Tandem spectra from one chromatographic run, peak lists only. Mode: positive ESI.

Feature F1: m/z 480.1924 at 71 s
strong (>30%): 148.8871 167.2170 223.1410 227.0730 227.9280 229.0660 239.1880 240.9870 297.0010 298.8801 301.0341 373.0861 462.2480
medium (5-30%): 73.0370 166.8560 193.1850 242.0410 285.0670 301.8051 303.1340 319.0311 350.9260 356.9320 376.2730 389.7491 397.9810 420.4781 456.0350

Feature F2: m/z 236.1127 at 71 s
strong (>30%): 57.0090 95.0620 140.9460 219.0620
medium (5-30%): 58.0430 77.0101 104.0060 105.0311 179.1440 180.0560
weak (<5%): 55.9940 58.9490 134.9730 159.0860 218.2130

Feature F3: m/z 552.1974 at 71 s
strong (>30%): 148.9861 221.1560 223.1110 224.9640 227.0361 239.0500 240.0040 240.9971 297.0521 299.0410 301.0360 371.1550
medium (5-30%): 72.9410 90.9841 150.0250 166.9581 222.0520 226.0100 229.1080 295.1630 295.9961 300.0251 313.1590 315.0790 355.0791 368.9030 369.2740 370.0970

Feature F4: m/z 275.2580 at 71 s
strong (>30%): 105.0770 107.0521 111.0080 119.1121 120.9781 135.1441 257.2440
medium (5-30%): 67.0620 81.0551 95.0761 96.9460 98.8821 115.8961 122.0940 142.0841 143.1221 148.9931 169.1820 173.1021 179.2271 187.0490 191.1880 197.1140 203.1370 214.9480 218.9850 252.1981 258.2810

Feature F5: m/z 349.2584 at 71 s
strong (>30%): 147.1340
medium (5-30%): 58.9881 70.8990 81.0961 99.0460 112.9910 119.0811 149.0010 167.1350 187.0961 199.0480 204.8321 208.9620 217.1950 219.0151 228.1160 229.1160 302.9010 331.1660
weak (<5%): 83.9510 101.0190 123.1391 162.9321 203.1001 229.9450 246.9330 275.3260 284.9310

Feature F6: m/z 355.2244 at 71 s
strong (>30%): 72.9031 91.0360 285.0211
medium (5-30%): 268.9860
weak (<5%): 56.9700 71.0530 86.9870 95.0760

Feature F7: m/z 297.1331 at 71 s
strong (>30%): 72.9541 226.0420 226.9120 227.9900
medium (5-30%): 56.9190 58.0750 70.9971 80.9330 84.9470 86.0891 87.0230 88.0440 91.0490 92.0180 97.0120 99.0570 120.9061 135.0701 151.0201 156.9591 181.9391 222.0710 224.9281 229.9880 233.9451 279.7941 281.8870 284.0230

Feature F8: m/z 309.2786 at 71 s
strong (>30%): 58.9291
medium (5-30%): 57.0060 117.0310 123.0740
weak (<5%): 69.0170 83.1050 160.9301 175.0501 291.0130

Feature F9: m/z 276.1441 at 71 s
strong (>30%): 123.1240 135.0281 145.0801 151.0141 183.1890 186.9490 195.1560 201.2171 203.9871 216.9051 222.1750 223.0320 234.0241 241.0301 258.2251 258.7900 259.2460 260.1340
medium (5-30%): 43.0430 82.8890 115.9900 142.0311 177.0040 199.1400 204.8820 216.1490 227.0190 235.7511

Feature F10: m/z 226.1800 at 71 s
strong (>30%): 54.9230 83.0810
medium (5-30%): 73.0431 120.9990
weak (<5%): 56.9260 69.0070 123.0190 209.0190

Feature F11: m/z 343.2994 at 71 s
strong (>30%): 73.0500 105.0451 163.0130
medium (5-30%): 57.0330 70.9901 83.0560 91.1001 92.0950 93.1260 97.0701 101.1080 110.9700 118.9330 125.0371 147.0331 161.0280 175.0350 189.1950 202.0450 220.1090 221.0680 223.1690 243.1101 273.2330 281.2461 325.0130 325.3950 327.0010

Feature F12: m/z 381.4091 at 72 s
strong (>30%): 57.0121 68.9390 85.0771 219.2041 327.1181
medium (5-30%): 70.9281 95.0250 123.0890 125.1190 130.0140 135.0800 137.1601 142.9741 149.0880 171.9410 196.0351 198.0010 239.9580 251.2750 252.1531 267.2120 273.9290 277.2471 280.1300 300.9820 309.0040 331.9430 362.9800

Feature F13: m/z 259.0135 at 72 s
strong (>30%): 54.9820 56.9860 71.0101 86.0011 95.0521 99.0101 109.0700 110.9860 128.9701 146.9050 159.0070 160.9971 175.0470 177.0141 199.0121 213.0150 214.9640 241.0111
medium (5-30%): 58.9040 82.9790 120.9281 135.0511 140.9960 145.0760 157.1520 197.1990 217.1610 230.9020

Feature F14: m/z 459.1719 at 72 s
strong (>30%): 73.0340 149.0190 150.0320 167.0610 220.9860 225.0520 226.0820 238.9260 240.0591 299.0490 300.1610
medium (5-30%): 73.9780 91.0831 92.0551 119.0091 168.0021 209.1331 221.9190 222.2710 239.2400 282.1770 285.0790 295.1270 296.0150 309.8140 368.9801 369.9990 372.4201

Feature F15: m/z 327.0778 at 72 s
strong (>30%): 221.0480 224.9720 239.1250
medium (5-30%): 56.9751 90.9830 98.9861 153.0760 226.9740 233.9280
weak (<5%): 95.0850 111.1141 142.9991 154.0911 180.8931 216.1380 218.1721 251.8420 310.9621

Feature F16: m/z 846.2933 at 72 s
strong (>30%): 167.0810 220.8900 221.2121 225.1010 238.7700 239.0880 294.8590 299.0651 421.0470 540.2080
medium (5-30%): 125.0021 149.0250 158.8310 161.0351 186.0780 278.7390 301.7490 310.9741 367.0140 369.2061 405.0490 481.1240 590.0590 686.0060 726.5591 775.5040 793.0760 811.5051

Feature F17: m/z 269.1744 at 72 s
strong (>30%): 55.0241 99.0611
medium (5-30%): 56.9320 69.0300 83.0311
weak (<5%): 70.9850 81.0250 97.0110 109.1470 111.0671 163.1741

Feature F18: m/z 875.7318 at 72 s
strong (>30%): 449.4000
medium (5-30%): 133.9540 146.9280 160.9290 190.9870 281.1551 320.1000 330.2050 342.9730 352.8630 378.9340 421.9460 447.0560 503.4130 518.1581 524.8701 560.9700 573.5781 595.8420 599.7661 604.3900 615.4870 658.9470 673.6530 675.1440 753.0520 757.2340 778.8780

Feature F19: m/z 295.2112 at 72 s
strong (>30%): 224.9921
medium (5-30%): 56.9481 72.9861 91.0500 226.9841

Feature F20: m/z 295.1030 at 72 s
strong (>30%): 99.0200 225.9291 226.9931 227.9731 284.0540
medium (5-30%): 54.9590 56.9451 69.0850 71.9761 73.0251 84.0901 91.0190 93.0761 95.0620 112.0680 123.0290 135.1380 142.0180 152.9371 182.0960 210.1261 211.8401 229.0711 229.9390 235.2510 262.1811 269.7410 282.2271

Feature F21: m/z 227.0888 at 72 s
strong (>30%): 54.9660 83.0780
medium (5-30%): 72.9491 209.1171
weak (<5%): 56.9471 69.0710 109.0600 123.0660

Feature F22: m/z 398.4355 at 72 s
strong (>30%): 59.0470 71.0420 82.9160 85.0661 86.9670 96.9990 109.0021 131.1541 156.8090 200.7720 250.1840 256.7220 272.0450 311.1620 363.4410 381.2130
medium (5-30%): 72.8940 86.0770 114.0200 120.9380 142.1130 146.1460 171.1450 239.1800 268.9410 357.2700 379.9050 380.2460

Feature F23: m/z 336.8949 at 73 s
strong (>30%): 123.0250 134.8991 149.0710 163.0480 174.9970 201.0870 211.2201 215.1041 222.9350 225.0270 234.0261 274.2151 290.8960 291.2000 308.9540 319.3011
medium (5-30%): 57.9150 65.0520 80.9500 101.0211 125.1210 125.8470 155.0320 196.9560 203.0160 204.1220 269.1820 281.1481

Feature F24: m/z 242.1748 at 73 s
strong (>30%): 56.9311 85.9750 114.0190 126.0700 158.0140 159.8260 216.0440
medium (5-30%): 68.9220 70.9340 81.0921 83.0581 95.1250 104.9190 122.0880 123.8521 150.8620 153.1571 159.0480 161.0130 175.8020 176.1330 180.2100 186.0191 197.1900 213.9390 224.1740 225.1020 240.1060

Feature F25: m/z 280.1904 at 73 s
strong (>30%): 56.9560 148.9881 149.9621
medium (5-30%): 57.9640 58.8941 87.0711 207.1180
weak (<5%): 256.7140 262.0090

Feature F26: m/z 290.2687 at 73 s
strong (>30%): 99.1101 242.1330
medium (5-30%): 57.0530 57.9451 73.9980 84.9500 88.0371 100.0630 109.0030 110.0300 118.0900 121.9990 123.0420 124.9500 129.1200 146.9320 148.8910 158.2081 163.9790 190.8960 201.2480 203.1830 205.9280 208.9000 226.7910 229.9990 272.2130 273.2130

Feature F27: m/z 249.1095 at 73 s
strong (>30%): 71.9001 121.1540 129.0190 163.8981 166.0940 167.0230 213.0821 219.9640 224.9631 230.1440
medium (5-30%): 44.9970 56.0311 81.0570 83.0981 87.0440 93.0741 94.9230 111.1390 119.8351 125.9520 128.1280 133.0141 144.9030 161.9990 176.9920 184.8960 200.9480 223.9230

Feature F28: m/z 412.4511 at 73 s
strong (>30%): 56.9470 59.0041 86.8990 370.2421
medium (5-30%): 81.0341 82.9430 102.8850 111.1031 114.8381 117.0570 131.1400 161.1990 181.9721 197.8331 199.1150 209.0220 227.2590 238.0600 272.8331 274.1740 326.8380 327.9890 331.7840 337.3960 342.3950 368.0670 394.4341 395.4120

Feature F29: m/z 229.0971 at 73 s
strong (>30%): 100.0400 108.0530
medium (5-30%): 54.9230 69.0391 88.0860 95.0530 114.0620 115.0150 211.1191
weak (<5%): 57.0090 70.9320 81.0751 83.0231 97.0780 109.1000 111.1030 122.9690 150.9510 201.1500

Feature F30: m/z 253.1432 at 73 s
strong (>30%): 56.9840 80.9630 95.0530 98.8750 109.0381 123.0950 141.0890 197.1380
medium (5-30%): 59.0200 68.9810 70.9350 85.0670 92.9810 97.0410 104.9770 107.1300 111.0520 119.0301 121.1030 135.1360 137.1100 151.0940 160.9270 179.1461 207.1451 225.0501 229.0171 235.0630

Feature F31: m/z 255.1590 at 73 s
strong (>30%): 54.9751 57.0410 68.9370 71.0420 83.0780 97.0140 111.0460 121.0500 137.0960 142.1180 198.9241 237.0601
medium (5-30%): 81.0030 88.0181 99.1140 107.0721 109.0020 114.1410 123.0980 124.9401 134.9760 149.0380 159.0791 177.0761 181.0031 197.1471 213.0470 219.1530

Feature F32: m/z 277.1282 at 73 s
strong (>30%): 156.9561 235.1310
medium (5-30%): 56.9491 109.0520 119.0890 131.0950 133.0211 137.0030 147.0340 149.1310 159.0240 161.0161 165.0081 171.1350 175.0320 177.2201 182.9010 201.1670 221.0750 231.0931 259.2360
weak (<5%): 83.0060 93.0640 99.0330 105.1160 123.0161 203.2060 215.0551

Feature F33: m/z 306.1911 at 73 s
strong (>30%): 99.0701
medium (5-30%): 68.9440 73.0050 88.0140 89.0350 99.9500 110.9470 113.0020 155.1151 171.0150 231.1031 288.1301
weak (<5%): 59.9400 70.0311 75.9970 82.0791 94.9721 136.8931 173.1310 197.0990 289.3241

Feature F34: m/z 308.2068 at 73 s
strong (>30%): 59.0241 101.0531 121.0210
medium (5-30%): 54.9010 56.9730 68.9831 73.0130 80.9041 83.0610 91.0420 115.0191 119.0930 122.0320 129.0520 149.9921 151.0640 159.1521 160.1860 185.0870 213.8590 222.9950 245.1301 248.0080 249.0811 263.0300 266.1880 290.0920 291.0760

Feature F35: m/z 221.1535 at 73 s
strong (>30%): 148.9561
medium (5-30%): 73.0630 75.0230 91.0120 92.8901 177.0730 209.0331
weak (<5%): 56.9671 95.1270 106.9840 121.0770 135.0260 205.2150

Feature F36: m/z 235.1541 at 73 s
strong (>30%): 57.0321 179.1201
medium (5-30%): 95.0840 101.0080 123.1100 217.1550
weak (<5%): 119.0490 121.0190 175.1010 189.0851

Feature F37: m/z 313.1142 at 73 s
strong (>30%): 91.0630 92.0301 148.9711 149.9680 225.0921
medium (5-30%): 54.9161 81.0691
weak (<5%): 56.9520 225.9491

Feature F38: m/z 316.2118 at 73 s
strong (>30%): 56.9950 80.9950 90.9700 96.9610 111.0230 121.1110 122.1530 139.0741 140.0211 204.0760 263.0010
medium (5-30%): 54.9050 68.9820 71.0300 92.1130 94.9650 123.0641 149.0900 149.9661 184.8860 203.1801 216.1670 227.0180 227.9110 244.9260 245.8581 257.0920 260.0090

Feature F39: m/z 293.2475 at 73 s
strong (>30%): 101.0900
medium (5-30%): 57.0080 58.9871 95.1230 121.0961 123.0291 131.0950 148.9600 191.0851 233.2081 237.1020
weak (<5%): 70.9810 80.9460 92.9640 99.1301 108.9430 134.9881 151.0650 163.0531 177.1561 180.9171 209.0600 218.9510 235.2231 274.9980 275.3100 276.0110

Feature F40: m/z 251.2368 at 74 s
strong (>30%): 58.9491
medium (5-30%): 56.9360 94.9950 98.9771 120.0230 135.0790 148.9820 153.0130 233.0600
weak (<5%): 109.0600 121.0250 163.0990 191.1490 195.2220 215.0070

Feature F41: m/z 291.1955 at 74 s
strong (>30%): 56.9400 97.0771 105.0501 121.0740 123.0590 149.1011 163.1830 197.0130 218.9300 231.0061 273.1041
medium (5-30%): 83.0070 89.0561 95.0601 135.0490 147.0610 161.0601 167.1170 172.9850 175.0120 189.1601 191.0240 199.2160 203.2171 217.1080 245.0001 248.9380 255.0501

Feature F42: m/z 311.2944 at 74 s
strong (>30%): 221.1310 224.9960 239.0730
medium (5-30%): 56.9610 72.9860 83.0121 91.0090
weak (<5%): 71.0470 226.9860

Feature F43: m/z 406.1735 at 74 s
strong (>30%): 71.0750 72.9630 121.0770 135.0970 161.0830 162.8710 165.9170 178.9840 182.9010 207.1471 223.0730 226.9830 228.0730 240.7680 241.0961 258.9460 265.1380 274.0070 287.1570 290.1620 295.3220 297.2130 302.3490 315.0210 325.8881 361.8010 371.0851 388.4120

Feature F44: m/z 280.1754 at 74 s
strong (>30%): 149.0510 149.9751
medium (5-30%): 57.0001 58.0380 100.9601 207.2101
weak (<5%): 58.9080 113.0291 175.1270

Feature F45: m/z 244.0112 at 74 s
strong (>30%): 54.9431 83.0191 159.9120
medium (5-30%): 72.9800 85.0330 111.9650 129.8850 131.9400 158.0361 187.9030 216.0130 226.0040
weak (<5%): 58.0740 96.9981 121.0181 161.9460 163.2131 180.1570 183.9230

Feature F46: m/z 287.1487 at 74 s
strong (>30%): 68.9710 99.1191 111.0611
medium (5-30%): 54.9490 57.0261 62.8850 70.9500 72.9741 81.0820 84.9420 94.9640 104.9740 107.0390 117.0250 135.0730 143.1310 146.9450 161.0761 161.9240 173.8900 184.9520 213.1541 215.0191 217.9520 228.9490 233.8550 241.1830 269.1340

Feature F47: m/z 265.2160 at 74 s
strong (>30%): 56.9250 68.9340 71.0300 80.9350 95.0410 96.9441 109.0960 119.1230 121.1270 123.0201 135.1021 149.0630 158.8130 159.1400 163.1470 169.0181 173.2140 177.0270 183.1060 205.0760 207.0730 219.1871 223.1160 246.9341
medium (5-30%): 100.0430 104.8550 136.8881 150.8810

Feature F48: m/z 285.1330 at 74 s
strong (>30%): 54.8921 56.9501 88.0320 99.0400 125.0380 142.0470 143.0530 144.0981 159.9870 216.1660 269.0160
medium (5-30%): 58.0380 62.9590 68.9640 83.1001 89.1201 92.9041 95.0880 113.0260 123.1661 137.0171 159.0170 160.9560 171.9630 201.0240 211.0510 244.1580 267.1100

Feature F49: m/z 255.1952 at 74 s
strong (>30%): 54.9800 57.0370 69.0020 71.0810 80.9401 83.0521 85.1220 95.0490 97.0990 98.9020 107.0250 109.0361 123.0520 137.0861 142.0170 181.0070 199.1570 237.0040
medium (5-30%): 87.9171 92.9560 104.9111 114.0401 121.1220 135.0771 149.0990 159.0991 179.1110 195.1290

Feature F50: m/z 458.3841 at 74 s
strong (>30%): 127.0971 181.1530 203.0950
medium (5-30%): 90.8720 113.0171 115.0930 123.9920 137.1591 152.9360 198.1851 198.8480 210.1390 212.8981 219.1681 234.2820 295.7180 310.7330 341.0791 341.4090 348.8891 369.0730 373.3290 383.2080 387.3230 404.9460 413.4850 423.3010 428.0840

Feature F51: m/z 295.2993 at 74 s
strong (>30%): 225.0181
medium (5-30%): 57.0270 73.0940 91.0780 227.0331

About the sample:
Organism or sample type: Homo sapiens
MS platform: Orbitrap Eclipse
Study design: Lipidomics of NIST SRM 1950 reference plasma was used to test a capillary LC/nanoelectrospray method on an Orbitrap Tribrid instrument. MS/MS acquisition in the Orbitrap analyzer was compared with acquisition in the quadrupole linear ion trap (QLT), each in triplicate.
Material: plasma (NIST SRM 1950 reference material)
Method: MS/MS in quadrupole linear ion trap
Title: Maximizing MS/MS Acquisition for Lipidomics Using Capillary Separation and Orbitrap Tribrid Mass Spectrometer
